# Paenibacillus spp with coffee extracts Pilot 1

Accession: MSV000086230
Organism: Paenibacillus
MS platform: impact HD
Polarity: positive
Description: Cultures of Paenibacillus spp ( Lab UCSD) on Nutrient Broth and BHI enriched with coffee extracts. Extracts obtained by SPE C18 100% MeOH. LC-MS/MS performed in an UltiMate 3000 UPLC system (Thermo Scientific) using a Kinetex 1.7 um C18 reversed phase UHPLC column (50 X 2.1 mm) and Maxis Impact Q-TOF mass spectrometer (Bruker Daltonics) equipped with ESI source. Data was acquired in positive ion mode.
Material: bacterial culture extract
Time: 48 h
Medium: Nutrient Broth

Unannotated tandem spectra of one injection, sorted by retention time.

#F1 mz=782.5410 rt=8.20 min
strong (>30%): 782.5402 779.0386 778.7935 768.2853 768.0308 767.7776 767.5282 764.2750 753.2670 738.7595

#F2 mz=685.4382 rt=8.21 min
strong (>30%): 685.4379
weak (<5%): 683.4203

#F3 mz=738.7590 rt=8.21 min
strong (>30%): 738.7576 724.2441
medium (5-30%): 736.0082 735.7552 735.5065 735.2559 724.7524 724.4974 723.9974 519.2615

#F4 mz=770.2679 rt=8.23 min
strong (>30%): 768.5325 768.2809 768.0302 767.7802 767.5269 753.5186 753.2673 686.4413 685.4384
medium (5-30%): 753.0157

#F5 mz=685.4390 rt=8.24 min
strong (>30%): 685.4383

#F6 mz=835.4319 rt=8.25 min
strong (>30%): 686.4401 685.4383
medium (5-30%): 687.4454

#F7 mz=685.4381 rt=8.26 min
strong (>30%): 685.4377

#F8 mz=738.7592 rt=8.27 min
strong (>30%): 738.7577 724.4984 724.2495
medium (5-30%): 736.0059 735.7629 735.5045 735.2598 724.9970 723.9941 685.4391

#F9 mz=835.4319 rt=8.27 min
strong (>30%): 686.4411 685.4375
medium (5-30%): 687.4453

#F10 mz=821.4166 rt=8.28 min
strong (>30%): 686.4422 685.4374
medium (5-30%): 687.4460 158.1317
weak (<5%): 819.3146 801.0499

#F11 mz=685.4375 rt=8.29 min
strong (>30%): 685.4371

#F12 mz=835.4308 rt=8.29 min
strong (>30%): 686.4412 685.4366
medium (5-30%): 687.4417

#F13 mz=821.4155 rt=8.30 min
strong (>30%): 686.4397 685.4375
medium (5-30%): 687.4426 158.1320

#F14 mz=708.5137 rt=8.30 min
strong (>30%): 663.4551 608.3935 607.3907 552.3287 551.3271 496.2663 495.2635
medium (5-30%): 664.4565 440.2050 439.1998

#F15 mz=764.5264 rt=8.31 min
strong (>30%): 686.4389 685.4358
medium (5-30%): 764.5262 753.5153 753.2693 753.0188 724.2482 723.9976 102.0992 101.0425

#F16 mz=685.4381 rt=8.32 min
strong (>30%): 685.4377

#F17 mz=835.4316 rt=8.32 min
strong (>30%): 686.4421 685.4375
medium (5-30%): 687.4446

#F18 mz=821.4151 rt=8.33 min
strong (>30%): 686.4410 685.4379
medium (5-30%): 687.4402 158.1322

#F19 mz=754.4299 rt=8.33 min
strong (>30%): 686.4403 685.4372
medium (5-30%): 738.7567 687.4434
weak (<5%): 739.0066 738.5073

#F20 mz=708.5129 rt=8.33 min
strong (>30%): 663.4526 608.3972 607.3892 552.3293 551.3256 496.2664 495.2631
medium (5-30%): 664.4560 609.3972 439.1995

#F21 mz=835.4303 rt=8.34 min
strong (>30%): 686.4402 685.4373
medium (5-30%): 687.4469

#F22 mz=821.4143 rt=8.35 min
strong (>30%): 686.4400 685.4373
medium (5-30%): 687.4418 158.1322

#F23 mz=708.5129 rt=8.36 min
strong (>30%): 663.4575 608.3954 607.3883 552.3275 551.3259 495.2616
medium (5-30%): 664.4615 553.3326 496.2615 439.2010

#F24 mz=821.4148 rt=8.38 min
strong (>30%): 686.4407 685.4384
medium (5-30%): 687.4425 158.1314

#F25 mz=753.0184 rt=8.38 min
strong (>30%): 686.4404 685.4379
medium (5-30%): 753.0191 687.4437 88.0817
weak (<5%): 738.7505

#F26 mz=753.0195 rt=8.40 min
strong (>30%): 686.4420 685.4390
medium (5-30%): 753.0197 687.4457 88.0818
weak (<5%): 739.0158 738.7603

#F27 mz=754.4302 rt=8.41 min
strong (>30%): 686.4424 685.4387
medium (5-30%): 687.4450
weak (<5%): 738.7593

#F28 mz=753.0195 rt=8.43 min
strong (>30%): 686.4412 685.4377
medium (5-30%): 753.0168 738.7543 687.4445 88.0821
weak (<5%): 739.0078

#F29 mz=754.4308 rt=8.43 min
strong (>30%): 686.4415 685.4381
medium (5-30%): 687.4426
weak (<5%): 739.0118 738.7587 738.5066

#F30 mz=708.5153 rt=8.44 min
strong (>30%): 663.4548 608.3912 607.3915 552.3334 551.3276 495.2645
medium (5-30%): 664.4660 609.4039 496.2672 439.2012

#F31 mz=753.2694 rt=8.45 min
strong (>30%): 753.2694 686.4406 685.4376
medium (5-30%): 687.4437 88.0815
weak (<5%): 739.0095

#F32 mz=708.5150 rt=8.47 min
strong (>30%): 663.4551 608.3987 607.3911 552.3311 551.3268 496.2654 495.2631
medium (5-30%): 664.4552 609.3967 439.1987

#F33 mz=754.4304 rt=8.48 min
strong (>30%): 686.4425 685.4379
medium (5-30%): 687.4442
weak (<5%): 739.0145 738.7570 738.5123

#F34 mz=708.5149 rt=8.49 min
strong (>30%): 663.4536 608.3939 607.3928 552.3298 551.3270 496.2661 495.2631
medium (5-30%): 664.4589 440.2016 439.1994

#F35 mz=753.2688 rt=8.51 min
strong (>30%): 753.2659 686.4404 685.4374
medium (5-30%): 750.0139 749.7643 739.0103 738.7587 738.5057 687.4457 88.0813

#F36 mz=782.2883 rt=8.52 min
strong (>30%): 782.2903 779.0356 778.7861 768.2800 768.0281 767.7780 767.5283 764.2722 116.1159
medium (5-30%): 764.5234

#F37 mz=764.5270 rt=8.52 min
strong (>30%): 764.5246 686.4429 685.4358 102.0987
medium (5-30%): 761.0174 753.5176 753.2646 753.0156 724.5015 724.2443

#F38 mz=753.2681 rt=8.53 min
strong (>30%): 753.2659 686.4402 685.4368
medium (5-30%): 750.0167 749.7621 739.0059 738.7556 738.5081 687.4415 88.0808

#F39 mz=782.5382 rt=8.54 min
strong (>30%): 782.5374 779.5380 779.2894 779.0338 778.7831 768.0273 767.7782 764.5226 764.2784
medium (5-30%): 739.0126

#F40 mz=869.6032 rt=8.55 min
strong (>30%): 869.6027
medium (5-30%): 866.8422 866.5997 855.5941 855.3395 855.0967 854.8415 753.5276 753.2655 685.4371

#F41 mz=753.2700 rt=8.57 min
strong (>30%): 753.2689 685.4385
medium (5-30%): 750.0142 739.0117 738.7584 738.5052 686.4420
weak (<5%): 750.2661 749.7696 88.0815

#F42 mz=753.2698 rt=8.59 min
strong (>30%): 753.2691
medium (5-30%): 750.0214 739.2598 739.0103 738.7615 738.5084 686.4435 685.4382 88.0817
weak (<5%): 687.4431

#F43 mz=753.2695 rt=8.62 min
strong (>30%): 753.2683
medium (5-30%): 750.0156 739.2574 739.0101 738.7599 738.5047 686.4412 685.4378
weak (<5%): 749.7617 88.0818

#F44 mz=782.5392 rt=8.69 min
strong (>30%): 782.5387 779.2859 779.0386 778.7828 768.2828 768.0274 767.7793 767.5257 764.2733
medium (5-30%): 764.5253

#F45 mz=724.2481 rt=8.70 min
strong (>30%): 686.4406 685.4369
medium (5-30%): 724.2460 687.4469

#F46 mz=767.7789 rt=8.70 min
strong (>30%): 767.7782 764.7747 764.5249 764.2769 753.7675 753.5174 753.2684 753.0180 685.4386
medium (5-30%): 764.0248

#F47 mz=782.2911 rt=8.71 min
strong (>30%): 782.2888 779.2890 779.0366 778.7834 768.2764 768.0297 767.7768 767.5250
medium (5-30%): 764.2747 753.5197

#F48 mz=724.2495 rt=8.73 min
strong (>30%): 686.4438 685.4388
medium (5-30%): 724.2493 687.4457

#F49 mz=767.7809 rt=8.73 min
strong (>30%): 767.7807 764.5265 764.2760 753.7725 753.5191 753.2703 753.0179
medium (5-30%): 764.7783 754.0259 685.4419

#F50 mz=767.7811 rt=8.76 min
strong (>30%): 767.7794 764.5280 764.2759 753.7703 753.5236 753.2694
medium (5-30%): 764.7764 754.0259 753.0188 685.4384

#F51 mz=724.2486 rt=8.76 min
strong (>30%): 686.4416 685.4377
medium (5-30%): 724.2473 687.4457

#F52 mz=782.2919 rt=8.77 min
strong (>30%): 782.2917 779.0371 778.7867 768.0308 767.7766 767.5271
medium (5-30%): 779.2875 768.2808 764.5295 753.5215

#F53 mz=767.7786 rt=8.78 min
strong (>30%): 767.7761 764.5261 764.2762 753.7697 753.5189 753.2682 753.0172
medium (5-30%): 764.7781 754.0213 685.4394

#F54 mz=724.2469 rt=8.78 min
strong (>30%): 686.4400 685.4371
medium (5-30%): 724.2455 687.4426

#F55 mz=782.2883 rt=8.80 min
strong (>30%): 782.2885 779.2874 779.0341 778.7881 768.2838 768.0295 767.7794
medium (5-30%): 779.5327 767.5270 764.5263

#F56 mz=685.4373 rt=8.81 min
strong (>30%): 685.4373

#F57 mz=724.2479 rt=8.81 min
strong (>30%): 686.4410 685.4373
medium (5-30%): 724.2454 687.4420

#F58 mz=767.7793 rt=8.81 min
strong (>30%): 767.7781 764.5248 764.2751 753.7700 753.5195 753.2671 753.0174
medium (5-30%): 764.7786 764.0260 685.4353

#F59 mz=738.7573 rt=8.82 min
strong (>30%): 738.7552 724.4997 724.2491
medium (5-30%): 735.7535 735.5135 735.2539 724.9986 724.7465 723.9899 519.2507

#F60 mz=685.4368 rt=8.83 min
strong (>30%): 685.4364

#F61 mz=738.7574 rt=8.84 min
strong (>30%): 738.7567 724.4988 724.2482
medium (5-30%): 735.7500 735.5067 735.2578 724.9964 724.7473 723.9935 254.9699

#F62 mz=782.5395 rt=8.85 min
strong (>30%): 782.5386 779.2836 779.0331 778.7822 768.2830 768.0311 767.7763 767.5269
medium (5-30%): 768.5313 753.2664

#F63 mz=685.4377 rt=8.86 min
strong (>30%): 685.4370

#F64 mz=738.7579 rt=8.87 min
strong (>30%): 738.7569 724.4952 724.2447 723.9960
medium (5-30%): 735.7591 735.5028 735.2526 724.7413 519.2599 254.9648

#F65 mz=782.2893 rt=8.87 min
strong (>30%): 782.2880 779.2874 779.0345 778.7836 768.2794 768.0264 767.7759 767.5298
medium (5-30%): 764.2760 753.2725

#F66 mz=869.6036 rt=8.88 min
strong (>30%): 869.6021
medium (5-30%): 866.8421 866.3462 855.3398 855.0910 854.8520 851.8358 830.3198 826.5598 532.0236

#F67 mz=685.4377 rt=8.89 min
strong (>30%): 685.4372
weak (<5%): 685.3459

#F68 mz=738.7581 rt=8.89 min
strong (>30%): 738.7575 724.4980 724.2481
medium (5-30%): 736.5134 735.7444 735.5002 735.2513 724.9987 724.7502 724.0002

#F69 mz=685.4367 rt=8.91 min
strong (>30%): 685.4360

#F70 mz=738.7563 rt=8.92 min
strong (>30%): 738.7571 724.2465
medium (5-30%): 735.7539 735.4943 735.2416 725.0017 724.7478 724.4939 723.9973 519.2607

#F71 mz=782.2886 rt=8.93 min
strong (>30%): 782.2892 779.0333 778.7842 768.2824 768.0292 767.7775 767.5265
medium (5-30%): 779.2850 778.5303 764.5248

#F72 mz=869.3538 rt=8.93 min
strong (>30%): 869.3514
medium (5-30%): 867.0853 866.8449 866.3400 866.0880 855.3362 855.0943 854.8423 854.5898 768.0217

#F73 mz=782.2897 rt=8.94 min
strong (>30%): 782.2900 779.2895 779.0365 778.7864 768.2789 768.0318 767.7782 767.5256
medium (5-30%): 778.5352 764.2776

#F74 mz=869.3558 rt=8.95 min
strong (>30%): 869.3538 855.0956
medium (5-30%): 867.0914 866.8306 866.5967 866.3428 855.5938 855.3431 854.8414 854.5977

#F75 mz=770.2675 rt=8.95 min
strong (>30%): 768.5309 768.2794 768.0303 767.7807 767.5287 753.5184 753.2694 753.0184
medium (5-30%): 754.0218 753.7717

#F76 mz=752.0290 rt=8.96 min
strong (>30%): 750.2673 750.0157 749.7643 686.4402 685.4376
medium (5-30%): 750.5118 749.5147 739.0088 738.7635 88.0819

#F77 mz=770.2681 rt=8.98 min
strong (>30%): 768.5336 768.2822 768.0309 767.7810 767.5292 753.7719 753.5220 753.2708 753.0187
medium (5-30%): 754.0209

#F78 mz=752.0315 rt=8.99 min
strong (>30%): 750.0170 749.7690 749.5149 739.0077 738.5074 686.4431 685.4382
medium (5-30%): 750.2646 739.2638 738.7579

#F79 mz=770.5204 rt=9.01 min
strong (>30%): 768.5344 768.2841 768.0310 767.7794 767.5287 753.7712 753.5203 753.2687 753.0189
medium (5-30%): 754.0223

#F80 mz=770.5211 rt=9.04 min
strong (>30%): 768.2835 768.0317 767.7825 767.5291 753.5213 753.2701 753.0189
medium (5-30%): 768.5320 754.0263 753.7703

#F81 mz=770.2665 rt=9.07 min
strong (>30%): 768.5318 768.2823 768.0296 767.7798 767.5284 753.7675 753.5187 753.2684 753.0164
medium (5-30%): 754.0206

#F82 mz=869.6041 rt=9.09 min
strong (>30%): 869.6043
medium (5-30%): 867.5968 867.0847 866.8484 866.5831 866.3505 855.5886 855.3458 855.0976 854.8461

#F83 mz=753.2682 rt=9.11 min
strong (>30%): 753.2683
medium (5-30%): 750.2664 750.0117 749.7585 739.0076 738.7572 738.5083 686.4427 685.4363
weak (<5%): 750.5121

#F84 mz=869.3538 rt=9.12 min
strong (>30%): 869.3522
medium (5-30%): 866.3565 866.0914 855.3481 855.0924 848.5805 830.3226 829.8202 753.2641 753.0172

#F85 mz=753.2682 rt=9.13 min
strong (>30%): 753.2691
medium (5-30%): 750.2665 750.0146 749.7598 739.0084 738.7589 685.4359
weak (<5%): 750.5151 739.2599 738.5043

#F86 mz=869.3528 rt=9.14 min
strong (>30%): 869.3535
medium (5-30%): 867.5898 866.5820 866.0961 855.3435 855.0849 854.8455 849.0710 848.5760 826.8220

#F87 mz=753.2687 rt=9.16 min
strong (>30%): 753.2681
medium (5-30%): 750.0119 749.7639 739.2579 739.0038 738.7568 685.4384
weak (<5%): 750.2744 738.5049 525.3514

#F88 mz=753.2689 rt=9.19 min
strong (>30%): 753.2668
medium (5-30%): 750.0164 749.7583 739.0096 738.7563 738.5067 685.4395
weak (<5%): 750.2640 739.2618 686.4398

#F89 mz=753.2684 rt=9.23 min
strong (>30%): 753.2682
medium (5-30%): 750.0112 749.7620 738.7555 738.5097 724.5045 686.4434 685.4384 228.9668 214.9501

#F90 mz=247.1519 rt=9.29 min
strong (>30%): 124.0613
medium (5-30%): 165.0917 148.0640 125.0636 107.0318
weak (<5%): 83.0293

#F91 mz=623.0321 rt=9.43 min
strong (>30%): 623.0312 540.0040 477.9851
medium (5-30%): 558.0156 475.9890 455.9826 415.9673 413.9698 393.9646 351.9513

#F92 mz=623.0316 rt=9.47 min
strong (>30%): 623.0306 558.0151 540.0039 477.9853
medium (5-30%): 475.9898 455.9824 415.9664 413.9713 393.9634 331.9450

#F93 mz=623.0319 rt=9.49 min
strong (>30%): 623.0303 558.0150 540.0038 477.9850
medium (5-30%): 475.9889 455.9830 415.9673 413.9699 393.9640 331.9435

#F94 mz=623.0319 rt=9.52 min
strong (>30%): 623.0318 558.0150 540.0041 477.9853
medium (5-30%): 475.9893 455.9836 415.9675 413.9705 393.9645 331.9436

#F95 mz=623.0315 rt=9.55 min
strong (>30%): 623.0319 558.0151 540.0037 477.9853
medium (5-30%): 475.9887 455.9829 415.9670 413.9707 393.9638 331.9441

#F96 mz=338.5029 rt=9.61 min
strong (>30%): 292.9739 274.9621 256.9502 244.1505 110.0440 98.9459
medium (5-30%): 147.0902 129.0769 120.0546 70.0316

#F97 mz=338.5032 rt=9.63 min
strong (>30%): 292.9741 274.9622 129.0769 110.0435 98.9462
medium (5-30%): 256.9505 244.1513 147.0896 84.0500 70.0320

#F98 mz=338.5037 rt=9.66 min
strong (>30%): 292.9726 244.1500 110.0434
medium (5-30%): 274.9613 256.9498 147.0900 130.0607 129.0771 98.9458 84.0491

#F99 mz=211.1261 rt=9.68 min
strong (>30%): 154.0513 110.0437 98.0305 70.0328
medium (5-30%): 211.1275 183.1284 138.1041 93.0154 86.0649 83.0293

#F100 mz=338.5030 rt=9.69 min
strong (>30%): 292.9735 274.9627 256.9498 244.1506 129.0771 110.0437 84.0495
medium (5-30%): 147.0896 98.9464 70.0317

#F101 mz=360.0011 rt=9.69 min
strong (>30%): 292.9736 274.9624
medium (5-30%): 256.9493 252.9579 234.9459 129.0784 116.9584 110.0436 98.9472 84.0488

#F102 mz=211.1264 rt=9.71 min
strong (>30%): 154.0512 138.1037 110.0441 98.0310 70.0317
medium (5-30%): 211.1268 183.1283 114.0639 93.0148 86.0671

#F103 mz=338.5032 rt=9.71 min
strong (>30%): 292.9739 129.0766 110.0439
medium (5-30%): 274.9618 256.9500 244.1505 147.0896 98.9462 84.0498 70.0326

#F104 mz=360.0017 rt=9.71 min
strong (>30%): 292.9738 274.9614 256.9489 129.0780 110.0440
medium (5-30%): 317.0448 120.0560 98.9468 84.0494 84.0140

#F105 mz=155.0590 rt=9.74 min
strong (>30%): 155.0594 150.9460 132.9328 90.9179 72.9042 70.0321
medium (5-30%): 113.9366 98.9464 70.9252 70.9080

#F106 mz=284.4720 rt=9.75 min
strong (>30%): 211.1018 156.0546 110.0436
medium (5-30%): 235.1034 231.1077 228.1289 207.1053 185.0843 112.0593 70.0316

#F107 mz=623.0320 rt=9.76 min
strong (>30%): 623.0315 558.0147 540.0043 477.9848
medium (5-30%): 475.9905 455.9827 415.9660 413.9706 393.9642 331.9441

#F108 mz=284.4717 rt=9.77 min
strong (>30%): 211.1018 156.0541 110.0436
medium (5-30%): 235.1031 228.1281 217.0912 207.1078 162.0799 111.0473 70.0323

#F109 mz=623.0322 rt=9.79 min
strong (>30%): 623.0308 558.0148 540.0034 477.9850
medium (5-30%): 475.9891 455.9831 415.9666 413.9711 393.9628 331.9438

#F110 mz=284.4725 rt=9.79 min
strong (>30%): 211.1011 156.0546 110.0439
medium (5-30%): 235.1046 228.1299 207.1062 169.0762 162.0806 112.0596 70.0318

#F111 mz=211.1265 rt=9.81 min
strong (>30%): 211.1261 154.0512 110.0439 70.0320
medium (5-30%): 183.1265 162.0825 138.1035 98.0312 93.0144 83.0289

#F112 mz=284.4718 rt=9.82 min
strong (>30%): 235.1029 211.1011 156.0546 110.0438
medium (5-30%): 228.1305 207.1056 169.0770 162.0802 111.0470 70.0318

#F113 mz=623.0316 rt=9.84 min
strong (>30%): 623.0314 558.0148 540.0043 477.9854
medium (5-30%): 475.9897 455.9822 415.9665 413.9713 393.9638 331.9443

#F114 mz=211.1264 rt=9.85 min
strong (>30%): 154.0507 138.1038 110.0442 98.0315 70.0325
medium (5-30%): 211.1265 183.1289 162.0788 93.0139 86.0652

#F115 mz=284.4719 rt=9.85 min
strong (>30%): 211.1006 156.0544 110.0439
medium (5-30%): 235.1030 231.1076 228.1290 217.0915 207.1063 162.0821 70.0325

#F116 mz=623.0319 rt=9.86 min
strong (>30%): 623.0316 558.0151 540.0042 477.9851
medium (5-30%): 475.9891 455.9831 415.9659 413.9708 393.9638 331.9428

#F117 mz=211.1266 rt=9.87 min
strong (>30%): 211.1260 154.0508 138.1032 110.0440 98.0309 70.0322
medium (5-30%): 183.1293 156.0543 114.0651 83.0293

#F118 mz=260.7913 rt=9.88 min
strong (>30%): 116.9598 110.0435 98.9463
medium (5-30%): 207.1055 176.9854 162.0806 158.9740 156.0558 134.9723 70.0312
